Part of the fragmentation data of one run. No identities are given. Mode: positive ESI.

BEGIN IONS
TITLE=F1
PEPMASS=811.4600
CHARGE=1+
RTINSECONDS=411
585.4489 100
198.9740 34
811.4500 22
546.5393 4
138.8240 4
339.0811 4
300.2407 4
END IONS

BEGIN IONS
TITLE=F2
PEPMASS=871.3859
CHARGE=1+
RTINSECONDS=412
803.3997 100
575.1879 20
555.2228 16
329.0267 14
270.9859 8
623.7567 2
286.9807 2
END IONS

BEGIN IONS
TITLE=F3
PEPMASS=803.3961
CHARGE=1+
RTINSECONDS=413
803.4002 100
575.1901 30
555.2220 29
329.0284 23
270.9858 14
293.1490 5
288.9967 4
273.1814 4
198.9661 1
168.9545 1
286.9818 1
674.3873 1
668.8787 1
607.9848 1
656.7852 1
132.1571 1
214.7515 1
325.6685 1
149.0203 1
85.0973 1
END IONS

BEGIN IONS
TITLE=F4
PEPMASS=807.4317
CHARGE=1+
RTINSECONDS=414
581.4191 100
807.4260 26
345.2052 10
351.2510 4
555.2196 4
577.2612 4
207.8740 3
312.8669 3
630.0851 3
194.1154 2
194.0737 2
END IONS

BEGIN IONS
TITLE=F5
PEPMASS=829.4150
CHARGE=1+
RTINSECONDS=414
829.4147 100
575.1898 32
581.2376 27
329.0290 19
270.9862 13
299.1956 4
293.1483 4
232.2122 3
460.0080 3
489.5021 3
193.1261 2
END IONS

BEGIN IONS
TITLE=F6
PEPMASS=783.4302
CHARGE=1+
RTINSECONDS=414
783.4307 100
555.2219 54
329.0280 15
270.9859 14
273.1810 6
557.4073 5
555.4045 4
288.9961 2
453.2782 1
286.9819 1
198.9656 1
END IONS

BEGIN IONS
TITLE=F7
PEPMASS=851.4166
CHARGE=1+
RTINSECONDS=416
783.4312 100
555.2222 39
329.0287 12
270.9860 7
273.1794 6
355.0703 6
299.0603 6
91.0575 6
359.0294 3
285.0101 3
783.2872 3
300.0629 3
360.0304 2
END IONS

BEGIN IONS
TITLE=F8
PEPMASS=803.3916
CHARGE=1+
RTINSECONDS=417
803.4001 100
555.2211 29
575.1898 27
329.0274 14
270.9865 10
311.2593 2
360.9130 2
368.2113 2
527.9198 2
252.2875 2
263.2172 2
346.2404 2
END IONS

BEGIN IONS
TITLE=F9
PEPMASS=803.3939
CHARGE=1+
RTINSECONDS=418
803.4000 100
555.2219 26
575.1912 26
329.0282 13
270.9876 13
198.9647 2
174.8697 2
587.8273 2
273.1804 2
END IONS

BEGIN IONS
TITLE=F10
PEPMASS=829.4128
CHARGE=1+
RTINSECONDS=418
829.4159 100
575.1899 30
329.0279 24
581.2348 22
270.9861 14
293.1491 3
743.4171 3
277.2130 3
198.9652 3
169.0827 3
236.9475 2
145.8220 2
END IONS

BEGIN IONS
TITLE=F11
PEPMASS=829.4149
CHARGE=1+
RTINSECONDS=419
829.4164 100
581.2366 27
575.1912 24
329.0296 19
270.9853 16
557.3708 3
293.1472 3
576.1785 3
781.8088 2
821.3336 2
298.2571 2
286.9792 2
END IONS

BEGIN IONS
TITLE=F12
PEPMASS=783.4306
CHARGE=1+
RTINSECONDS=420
783.4313 100
555.2216 55
329.0277 16
270.9857 13
273.1800 6
198.9645 3
288.9961 3
END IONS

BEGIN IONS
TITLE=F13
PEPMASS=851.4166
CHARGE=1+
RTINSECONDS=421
783.4310 100
555.2223 38
329.0273 11
270.9857 8
273.1800 4
END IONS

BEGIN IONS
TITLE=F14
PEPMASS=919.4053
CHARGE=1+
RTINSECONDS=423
783.4318 100
555.2225 41
148.9258 11
329.0272 10
345.0229 9
270.9867 4
582.8799 3
273.1807 3
203.1338 3
319.0588 2
317.8751 2
308.9890 2
181.9394 2
164.8137 2
END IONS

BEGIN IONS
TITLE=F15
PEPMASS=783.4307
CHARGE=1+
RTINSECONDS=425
783.4308 100
555.2216 50
329.0277 17
270.9858 10
273.1798 7
288.9967 2
198.9651 2
453.2836 2
228.9756 2
286.9807 2
182.9701 1
168.9545 1
END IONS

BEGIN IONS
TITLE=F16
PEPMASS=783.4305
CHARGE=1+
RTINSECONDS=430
783.4312 100
555.2216 60
329.0277 18
270.9856 12
273.1802 7
288.9962 4
198.9649 3
453.2828 2
286.9799 1
END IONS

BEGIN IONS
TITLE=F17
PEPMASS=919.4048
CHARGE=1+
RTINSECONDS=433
783.4299 100
555.2202 32
345.0226 11
329.0274 9
270.9848 8
148.9256 7
273.1808 4
99.0804 2
END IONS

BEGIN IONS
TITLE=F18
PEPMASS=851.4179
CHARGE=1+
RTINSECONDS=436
783.4313 100
555.2218 38
270.9862 10
329.0277 10
273.1802 5
288.9978 3
END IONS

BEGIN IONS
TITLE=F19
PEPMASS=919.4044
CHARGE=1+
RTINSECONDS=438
783.4316 100
555.2224 36
148.9256 12
329.0282 10
270.9864 7
345.0228 4
273.1789 3
555.1436 2
502.1153 2
565.5959 2
END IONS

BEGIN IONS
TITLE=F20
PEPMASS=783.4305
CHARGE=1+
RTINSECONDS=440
783.4308 100
555.2214 57
329.0276 16
270.9857 11
273.1801 7
288.9955 3
198.9651 2
453.2809 2
286.9808 2
END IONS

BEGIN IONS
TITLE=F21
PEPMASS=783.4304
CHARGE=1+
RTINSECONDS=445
783.4308 100
555.2216 54
329.0277 15
270.9857 12
273.1799 6
288.9959 3
198.9648 2
453.2808 1
286.9805 1
228.9741 1
END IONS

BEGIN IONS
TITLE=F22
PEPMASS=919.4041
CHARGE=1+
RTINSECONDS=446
783.4307 100
555.2233 32
329.0272 10
270.9863 7
345.0233 7
148.9258 4
783.2863 3
273.1801 3
131.9269 2
END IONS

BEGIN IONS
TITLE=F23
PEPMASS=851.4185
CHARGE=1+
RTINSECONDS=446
783.4312 100
555.2216 43
329.0275 12
270.9859 10
273.1803 5
END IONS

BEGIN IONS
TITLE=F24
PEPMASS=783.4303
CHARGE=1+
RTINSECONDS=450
783.4310 100
555.2215 54
329.0276 17
270.9860 11
273.1802 6
288.9960 3
198.9649 2
286.9809 1
453.2800 1
182.9701 1
228.9748 1
END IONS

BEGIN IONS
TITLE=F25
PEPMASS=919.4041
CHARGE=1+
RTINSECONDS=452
783.4313 100
555.2225 39
345.0241 10
329.0273 9
270.9856 5
148.9264 3
231.9324 2
232.9481 2
546.0566 2
END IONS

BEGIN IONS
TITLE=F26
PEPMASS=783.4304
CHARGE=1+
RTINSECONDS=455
783.4312 100
555.2216 58
329.0278 19
270.9856 12
273.1801 6
288.9966 3
198.9650 3
453.2826 2
286.9799 2
228.9747 2
182.9694 2
END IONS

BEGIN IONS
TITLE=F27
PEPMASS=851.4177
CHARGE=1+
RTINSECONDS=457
783.4314 100
555.2216 53
329.0272 12
270.9863 9
273.1805 7
288.9954 3
END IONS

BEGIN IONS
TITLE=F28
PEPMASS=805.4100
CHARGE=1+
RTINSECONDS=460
805.4141 100
577.2075 30
555.2202 26
270.9852 16
329.0278 15
198.9748 14
737.4407 7
693.0784 4
614.1672 4
290.2271 4
141.8671 3
778.7923 3
126.9771 3
END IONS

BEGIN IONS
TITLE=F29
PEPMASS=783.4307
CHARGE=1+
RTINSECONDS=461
783.4312 100
555.2218 53
329.0278 16
270.9859 10
273.1800 6
557.4183 5
288.9958 3
198.9656 2
286.9787 2
453.2827 1
228.9755 1
END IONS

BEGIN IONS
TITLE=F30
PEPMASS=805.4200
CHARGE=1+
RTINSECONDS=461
805.4153 100
577.2048 23
555.2217 19
329.0296 10
270.9859 6
737.4351 5
198.9744 4
273.1787 3
295.1650 3
320.9628 3
END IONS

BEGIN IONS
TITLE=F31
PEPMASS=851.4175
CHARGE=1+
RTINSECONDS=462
783.4315 100
555.2220 43
329.0280 10
270.9855 9
273.1801 5
288.9974 3
END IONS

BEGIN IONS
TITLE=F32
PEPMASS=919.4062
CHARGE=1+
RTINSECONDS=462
783.4313 100
555.2213 41
148.9259 12
345.0240 10
329.0303 10
273.1792 8
270.9854 7
783.2870 4
232.9474 3
527.7757 2
END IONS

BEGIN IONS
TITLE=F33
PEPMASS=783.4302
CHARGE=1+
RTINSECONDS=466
783.4311 100
555.2216 51
329.0277 14
557.4180 12
270.9859 10
273.1797 6
288.9959 3
198.9650 2
286.9805 2
228.9737 1
325.2343 1
453.2811 1
END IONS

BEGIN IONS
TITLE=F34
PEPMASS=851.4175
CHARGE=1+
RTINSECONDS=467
783.4313 100
555.2219 40
329.0282 11
270.9851 8
273.1802 5
END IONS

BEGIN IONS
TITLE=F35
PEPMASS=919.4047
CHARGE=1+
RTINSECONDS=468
783.4310 100
555.2211 41
345.0234 11
148.9258 10
270.9865 5
329.0272 4
273.1800 3
811.8821 3
277.8048 2
165.8233 2
534.5504 2
232.9479 2
END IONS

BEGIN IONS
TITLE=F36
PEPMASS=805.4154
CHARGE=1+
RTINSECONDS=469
805.4154 100
577.2071 27
555.2211 25
329.0275 15
270.9858 9
273.1804 6
198.9742 5
737.4348 4
288.9982 2
295.1646 2
334.1861 1
195.1598 1
398.0227 1
274.0219 1
126.0535 1
END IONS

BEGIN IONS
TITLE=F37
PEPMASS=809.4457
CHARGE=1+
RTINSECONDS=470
809.4464 100
555.2220 31
583.4331 19
581.2383 17
329.0283 16
270.9857 4
585.5525 4
309.9101 4
231.7888 3
END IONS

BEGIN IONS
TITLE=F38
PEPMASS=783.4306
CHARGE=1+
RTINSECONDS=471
783.4312 100
555.2217 48
329.0278 14
270.9857 10
557.4177 9
273.1800 6
288.9957 2
198.9645 2
286.9803 2
453.2809 1
325.2351 1
347.2182 1
182.9695 1
END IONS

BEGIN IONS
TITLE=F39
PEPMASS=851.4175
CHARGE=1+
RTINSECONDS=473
783.4309 100
555.2212 38
329.0280 11
270.9859 8
273.1786 4
END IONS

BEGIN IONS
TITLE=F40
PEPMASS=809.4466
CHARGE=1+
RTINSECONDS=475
809.4455 100
555.2232 37
581.2370 18
329.0278 17
583.4339 15
270.9857 10
725.1140 4
273.1764 3
295.7448 3
473.2599 3
177.0447 3
417.4872 3
405.1381 3
295.7771 3
85.9141 2
END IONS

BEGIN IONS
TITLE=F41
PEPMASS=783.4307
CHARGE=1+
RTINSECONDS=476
783.4311 100
555.2216 55
329.0276 16
270.9859 11
557.4181 7
273.1799 7
288.9961 3
198.9646 2
453.2840 2
286.9796 1
228.9744 1
END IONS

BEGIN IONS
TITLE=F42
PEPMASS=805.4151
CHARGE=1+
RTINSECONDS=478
805.4142 100
577.2073 32
555.2224 25
329.0279 16
737.4313 14
198.9743 13
270.9852 10
273.1806 3
373.1487 3
709.6202 3
146.8108 3
288.9910 3
371.7225 3
202.1521 2
115.0015 2
END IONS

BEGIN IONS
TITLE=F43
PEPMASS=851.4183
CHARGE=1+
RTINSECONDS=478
783.4308 100
555.2217 45
329.0284 12
270.9852 10
273.1799 7
198.9646 3
288.9954 3
345.0242 3
END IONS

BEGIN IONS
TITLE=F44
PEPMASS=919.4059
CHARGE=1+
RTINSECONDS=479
783.4313 100
555.2212 41
329.0287 11
148.9256 11
270.9847 4
345.0229 4
870.4792 2
420.3586 2
232.9478 2
273.1810 2
END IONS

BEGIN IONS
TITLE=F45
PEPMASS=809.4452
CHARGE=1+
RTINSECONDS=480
809.4476 100
555.2209 30
329.0269 17
581.2384 16
583.4370 16
270.9868 9
299.1966 3
198.9658 2
288.9975 2
119.0872 1
205.8861 1
118.0643 1
124.0835 1
80.0444 1
END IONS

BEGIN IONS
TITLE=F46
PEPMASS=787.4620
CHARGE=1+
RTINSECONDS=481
561.4503 100
351.2513 12
325.2347 4
559.2208 4
551.2534 3
128.1643 2
441.3972 2
END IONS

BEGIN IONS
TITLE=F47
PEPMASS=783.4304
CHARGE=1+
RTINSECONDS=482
783.4310 100
555.2217 53
329.0277 16
270.9858 11
273.1802 6
557.4171 4
288.9965 3
198.9650 3
286.9808 2
453.2813 1
182.9694 1
END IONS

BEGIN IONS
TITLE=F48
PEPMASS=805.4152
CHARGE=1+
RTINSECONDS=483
805.4155 100
198.9747 53
737.4371 40
555.2207 31
577.2051 28
329.0271 24
270.9853 15
273.1818 7
176.9924 3
195.0035 3
184.0740 3
124.9375 2
392.9218 2
125.8999 2
153.8988 2
172.8958 1
75.8724 1
END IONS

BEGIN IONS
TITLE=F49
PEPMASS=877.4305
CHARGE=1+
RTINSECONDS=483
809.4465 100
555.2217 26
581.2388 16
329.0276 13
270.9855 11
END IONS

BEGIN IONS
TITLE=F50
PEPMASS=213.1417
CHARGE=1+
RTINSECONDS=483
213.1420 100
145.0429 32
195.1314 21
129.0479 19
197.1106 10
179.1000 7
131.0272 5
147.0222 3
113.0166 2
95.0156 1
END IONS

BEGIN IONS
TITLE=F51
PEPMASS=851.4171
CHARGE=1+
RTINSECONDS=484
783.4310 100
555.2215 39
286.9900 18
329.0276 11
270.9858 8
273.1800 4
345.0231 2
END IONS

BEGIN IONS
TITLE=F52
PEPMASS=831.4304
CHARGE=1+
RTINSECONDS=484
198.9745 100
763.4506 75
160.9978 6
435.1876 6
299.1949 5
89.0422 4
216.9849 4
226.9511 4
487.2425 4
176.9925 3
283.0183 3
END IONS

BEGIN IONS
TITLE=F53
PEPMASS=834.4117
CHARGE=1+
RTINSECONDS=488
285.2424 100
583.1882 74
372.9896 30
198.9692 27
298.9515 25
262.9310 24
280.9413 13
357.1719 13
301.1458 12
319.1562 11
336.9672 9
312.9664 8
233.0111 7
230.9951 7
354.9795 7
495.4413 3
85.1017 3
523.1645 3
95.0856 3
565.1779 3
299.1316 3
273.0060 3
655.0860 3
601.1966 3
81.0702 2
109.1014 2
662.3146 2
164.9849 2
END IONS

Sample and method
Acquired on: Q-Exactive
Sample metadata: run type: blank
Title: Pseudonitzschia Metabolomes
Accession: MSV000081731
